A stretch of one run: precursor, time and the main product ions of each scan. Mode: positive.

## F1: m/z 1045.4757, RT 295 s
551.2234 ... 1.00;
552.2280 ... 0.33;
517.2321 ... 0.23;
553.2329 ... 0.17;
454.1635 ... 0.15;
341.0931 ... 0.14;
518.2469 ... 0.13;
408.1703 ... 0.12;
573.2038 ... 0.10;
302.1857 ... 0.10;
562.2113 ... 0.09;
370.1747 ... 0.07;
174.7914 ... 0.07;
551.3253 ... 0.07

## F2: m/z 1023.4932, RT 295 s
273.1008 ... 1.00;
386.1926 ... 0.66;
476.1610 ... 0.56;
573.1984 ... 0.54;
539.2324 ... 0.41;
335.1122 ... 0.36;
330.1838 ... 0.35;
302.1897 ... 0.34;
585.2363 ... 0.34;
359.3229 ... 0.34;
885.9927 ... 0.34;
301.0998 ... 0.33;
454.1708 ... 0.33;
478.1684 ... 0.32

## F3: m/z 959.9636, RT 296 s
273.1040 ... 1.00;
386.1842 ... 0.62;
274.1039 ... 0.52;
301.0964 ... 0.36;
272.0972 ... 0.35;
192.1235 ... 0.34;
387.1830 ... 0.34;
388.2076 ... 0.27;
303.0986 ... 0.27;
413.0919 ... 0.27;
176.0636 ... 0.26;
116.0711 ... 0.25;
540.7309 ... 0.24;
585.9443 ... 0.24

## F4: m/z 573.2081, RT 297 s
573.2092 ... 1.00;
160.0393 ... 0.76;
273.1178 ... 0.65;
427.6638 ... 0.51;
425.1157 ... 0.47;
454.1997 ... 0.47;
384.2101 ... 0.44;
328.1460 ... 0.42;
527.2233 ... 0.42;
343.0580 ... 0.39;
313.0333 ... 0.38;
510.2024 ... 0.37;
107.9688 ... 0.36;
322.8674 ... 0.36

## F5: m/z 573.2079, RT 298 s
573.2101 ... 1.00;
160.0319 ... 0.83;
553.2159 ... 0.39;
393.1287 ... 0.37;
408.1649 ... 0.36;
169.0942 ... 0.34;
529.6891 ... 0.33;
123.8551 ... 0.31;
410.8416 ... 0.30;
157.1012 ... 0.29;
362.0891 ... 0.28;
470.1979 ... 0.28;
409.1771 ... 0.28;
199.0542 ... 0.27

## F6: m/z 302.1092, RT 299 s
273.0978 ... 1.00;
255.0977 ... 0.88;
130.0304 ... 0.65;
275.1180 ... 0.62;
109.9975 ... 0.61;
247.0855 ... 0.61;
240.2216 ... 0.56;
255.0732 ... 0.56;
270.1209 ... 0.56;
246.0984 ... 0.54;
130.0668 ... 0.52;
154.0477 ... 0.51;
194.1221 ... 0.51;
192.0324 ... 0.50

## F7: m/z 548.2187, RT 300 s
341.0901 ... 1.00;
454.1741 ... 0.95;
408.1683 ... 0.88;
273.1021 ... 0.65;
274.1097 ... 0.25;
409.1690 ... 0.21;
436.1701 ... 0.21;
386.1891 ... 0.14;
251.1343 ... 0.11;
523.2302 ... 0.10;
443.1445 ... 0.10;
455.1801 ... 0.10;
323.0801 ... 0.10;
116.0707 ... 0.10

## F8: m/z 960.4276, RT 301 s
273.1026 ... 1.00;
386.1874 ... 0.90;
116.0692 ... 0.49;
387.1899 ... 0.40;
274.1052 ... 0.27;
414.1826 ... 0.20;
301.1010 ... 0.18;
415.1842 ... 0.16;
302.1201 ... 0.10;
527.6530 ... 0.09;
573.2067 ... 0.08;
271.0923 ... 0.08;
368.1761 ... 0.08;
800.6911 ... 0.08

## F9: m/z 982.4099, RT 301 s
551.2277 ... 1.00;
552.2340 ... 0.38;
454.1711 ... 0.16;
553.2360 ... 0.14;
408.1692 ... 0.12;
528.1789 ... 0.08;
573.1973 ... 0.07;
444.9453 ... 0.06;
455.1696 ... 0.05;
341.0919 ... 0.05;
272.0808 ... 0.05;
436.1605 ... 0.05;
794.0705 ... 0.05;
409.1677 ... 0.05

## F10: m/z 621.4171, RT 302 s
621.4181 ... 1.00;
240.1668 ... 0.05;
573.1655 ... 0.05;
116.0671 ... 0.05;
529.6434 ... 0.04;
563.2546 ... 0.04;
359.9003 ... 0.04;
619.8618 ... 0.04;
273.1158 ... 0.04;
618.0248 ... 0.04;
434.6522 ... 0.03;
458.1403 ... 0.03;
473.5011 ... 0.03;
203.9504 ... 0.03

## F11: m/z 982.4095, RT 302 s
551.2234 ... 1.00;
552.2281 ... 0.53;
134.9975 ... 0.44;
172.0732 ... 0.42;
376.7135 ... 0.42;
828.0270 ... 0.42;
574.2000 ... 0.38;
107.9688 ... 0.37;
452.3352 ... 0.37;
517.7693 ... 0.34;
790.5071 ... 0.34;
353.8394 ... 0.33;
525.2188 ... 0.33;
524.2385 ... 0.32

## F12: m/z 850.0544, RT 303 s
808.0067 ... 1.00;
675.9976 ... 0.24;
794.1038 ... 0.22;
528.8605 ... 0.20;
374.0912 ... 0.19;
111.8687 ... 0.17;
643.1685 ... 0.17;
464.2740 ... 0.16;
574.2068 ... 0.16;
299.9397 ... 0.15;
347.1583 ... 0.15;
376.0996 ... 0.15;
588.9109 ... 0.15;
608.1341 ... 0.15

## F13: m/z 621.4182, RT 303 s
621.4213 ... 1.00;
605.4672 ... 0.03;
389.2672 ... 0.03;
376.3005 ... 0.03;
370.6655 ... 0.03;
223.2460 ... 0.03;
552.8875 ... 0.03;
598.0363 ... 0.03;
206.9316 ... 0.03;
574.3147 ... 0.03;
446.0207 ... 0.02;
593.0626 ... 0.02;
258.9214 ... 0.02;
217.9398 ... 0.02

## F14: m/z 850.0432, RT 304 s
808.0037 ... 1.00;
808.9969 ... 0.90;
655.9847 ... 0.74;
311.9042 ... 0.47;
472.2332 ... 0.45;
395.2154 ... 0.43;
234.0071 ... 0.41;
502.4278 ... 0.41;
675.9832 ... 0.41;
212.9153 ... 0.40;
810.0151 ... 0.39;
387.6549 ... 0.38;
585.2124 ... 0.38;
625.1358 ... 0.38

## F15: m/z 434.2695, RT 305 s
121.0865 ... 1.00;
273.0984 ... 0.98;
169.1035 ... 0.94;
120.0782 ... 0.88;
272.0921 ... 0.74;
143.0867 ... 0.70;
251.1758 ... 0.67;
171.1190 ... 0.62;
364.2679 ... 0.62;
185.0932 ... 0.60;
209.1307 ... 0.60;
157.0984 ... 0.59;
392.2649 ... 0.59;
133.0965 ... 0.58

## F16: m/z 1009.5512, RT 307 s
456.2503 ... 1.00;
457.2552 ... 0.34;
516.2750 ... 0.25;
416.2560 ... 0.20;
517.2731 ... 0.12;
398.2478 ... 0.11;
434.2653 ... 0.10;
120.0791 ... 0.08;
417.2632 ... 0.08;
251.1773 ... 0.07;
269.1911 ... 0.06;
458.2607 ... 0.05;
399.2556 ... 0.05;
374.2439 ... 0.04

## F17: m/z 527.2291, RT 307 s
271.0878 ... 1.00;
273.1015 ... 0.34;
272.0932 ... 0.21;
227.1106 ... 0.14;
301.1405 ... 0.12;
147.9846 ... 0.12;
116.9587 ... 0.12;
149.0641 ... 0.12;
274.1066 ... 0.12;
325.0490 ... 0.12;
495.2574 ... 0.12;
178.1200 ... 0.11;
237.9173 ... 0.11;
262.2144 ... 0.11

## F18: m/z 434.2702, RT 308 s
120.0809 ... 1.00;
135.0803 ... 0.50;
157.1009 ... 0.41;
145.1011 ... 0.35;
171.1179 ... 0.34;
169.1031 ... 0.33;
251.1787 ... 0.32;
185.0966 ... 0.30;
209.1312 ... 0.30;
269.1888 ... 0.30;
434.2658 ... 0.28;
119.0841 ... 0.28;
161.0956 ... 0.27;
225.1638 ... 0.23

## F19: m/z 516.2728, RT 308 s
456.2508 ... 1.00;
120.0809 ... 0.83;
211.1466 ... 0.72;
251.1806 ... 0.69;
157.1020 ... 0.64;
457.2506 ... 0.55;
169.0998 ... 0.53;
209.1313 ... 0.50;
438.2383 ... 0.45;
183.1147 ... 0.43;
325.2051 ... 0.35;
269.1870 ... 0.34;
227.1809 ... 0.32;
307.1955 ... 0.29

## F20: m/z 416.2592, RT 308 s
120.0804 ... 1.00;
183.1161 ... 0.44;
142.0774 ... 0.38;
157.0996 ... 0.37;
169.1018 ... 0.36;
171.1160 ... 0.34;
145.1002 ... 0.29;
398.2503 ... 0.29;
211.1505 ... 0.27;
121.0838 ... 0.25;
209.1332 ... 0.22;
156.0932 ... 0.22;
185.1353 ... 0.22;
251.1785 ... 0.22

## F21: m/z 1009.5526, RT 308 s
456.2505 ... 1.00;
457.2507 ... 0.32;
416.2590 ... 0.31;
516.2712 ... 0.25;
458.2593 ... 0.14;
434.2728 ... 0.13;
517.2753 ... 0.11;
438.2455 ... 0.11;
120.0798 ... 0.11;
417.2583 ... 0.10;
358.2173 ... 0.10;
269.1883 ... 0.09;
399.2473 ... 0.09;
398.2480 ... 0.07

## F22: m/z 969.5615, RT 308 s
416.2539 ... 1.00;
209.1314 ... 0.85;
253.1894 ... 0.75;
398.2566 ... 0.72;
251.1790 ... 0.64;
183.1166 ... 0.61;
223.1515 ... 0.56;
237.1075 ... 0.49;
473.1691 ... 0.48;
227.1856 ... 0.47;
161.0170 ... 0.46;
373.2794 ... 0.46;
120.0845 ... 0.45;
280.1669 ... 0.45

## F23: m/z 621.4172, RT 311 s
621.4256 ... 1.00;
619.4035 ... 0.65;
110.0740 ... 0.58;
224.0913 ... 0.50;
261.1006 ... 0.45;
297.7137 ... 0.44;
210.7513 ... 0.39;
353.0275 ... 0.37;
433.8063 ... 0.37;
398.8441 ... 0.36;
413.0758 ... 0.36;
507.2172 ... 0.36;
357.1982 ... 0.35;
567.1159 ... 0.35

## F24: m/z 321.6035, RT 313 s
315.0663 ... 1.00;
305.0837 ... 0.97;
217.0923 ... 0.87;
244.1160 ... 0.78;
218.0957 ... 0.72;
259.1171 ... 0.72;
232.1119 ... 0.67;
231.1034 ... 0.53;
105.0699 ... 0.52;
277.0081 ... 0.52;
197.0015 ... 0.50;
202.9883 ... 0.48;
217.1299 ... 0.47;
178.9873 ... 0.44

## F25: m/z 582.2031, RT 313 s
352.0911 ... 1.00;
353.0936 ... 0.14;
272.1085 ... 0.08;
434.1532 ... 0.07;
244.1116 ... 0.05;
386.0715 ... 0.05;
281.0862 ... 0.03;
368.0523 ... 0.03;
233.1228 ... 0.03;
315.0618 ... 0.03;
313.0591 ... 0.03;
250.0856 ... 0.03;
391.1389 ... 0.03;
392.1540 ... 0.03

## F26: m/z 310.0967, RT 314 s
218.0923 ... 1.00;
245.1170 ... 0.83;
109.0470 ... 0.71;
143.0700 ... 0.61;
220.1167 ... 0.61;
256.0503 ... 0.58;
219.1139 ... 0.54;
233.0309 ... 0.54;
172.0081 ... 0.45;
136.0078 ... 0.43;
202.0761 ... 0.41;
217.0916 ... 0.41;
270.0624 ... 0.36;
157.0066 ... 0.33

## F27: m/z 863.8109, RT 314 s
582.7036 ... 1.00;
434.1522 ... 0.74;
582.2087 ... 0.70;
601.1779 ... 0.61;
583.2079 ... 0.43;
619.1833 ... 0.32;
585.2128 ... 0.31;
602.1804 ... 0.31;
435.1546 ... 0.29;
250.0875 ... 0.25;
261.1328 ... 0.23;
368.0536 ... 0.21;
404.0764 ... 0.20;
315.0618 ... 0.19

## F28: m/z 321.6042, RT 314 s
218.0998 ... 1.00;
217.0861 ... 0.62;
315.0702 ... 0.45;
287.0740 ... 0.42;
232.1089 ... 0.39;
219.1109 ... 0.34;
170.0764 ... 0.33;
220.0429 ... 0.33;
105.0623 ... 0.32;
244.1140 ... 0.32;
259.0877 ... 0.32;
261.1460 ... 0.32;
233.1150 ... 0.30;
287.0316 ... 0.30

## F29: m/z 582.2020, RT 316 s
352.0916 ... 1.00;
353.0869 ... 0.12;
257.0831 ... 0.12;
304.8857 ... 0.10;
456.0425 ... 0.10;
281.0853 ... 0.09;
202.9199 ... 0.09;
375.0158 ... 0.09;
141.1457 ... 0.09;
350.7425 ... 0.08;
352.1503 ... 0.08;
579.3528 ... 0.08;
155.1416 ... 0.08;
308.0879 ... 0.08

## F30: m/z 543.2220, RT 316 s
382.1489 ... 1.00;
287.0831 ... 0.99;
400.1656 ... 0.82;
315.0771 ... 0.77;
273.1060 ... 0.65;
293.0002 ... 0.58;
382.1996 ... 0.54;
401.1703 ... 0.52;
249.0726 ... 0.50;
437.2204 ... 0.46;
532.1887 ... 0.46;
383.1434 ... 0.44;
312.9630 ... 0.43;
342.0927 ... 0.43

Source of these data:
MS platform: maXis
Study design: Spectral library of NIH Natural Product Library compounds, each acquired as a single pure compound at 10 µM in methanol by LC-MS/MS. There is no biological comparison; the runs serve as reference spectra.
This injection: method: Bruker maXis qTOF, positive ESI, C18 reversed phase LC-MS/MS; material: natural product library compound MLS000697730; run type: standard
Title: NIH Natural Products Library
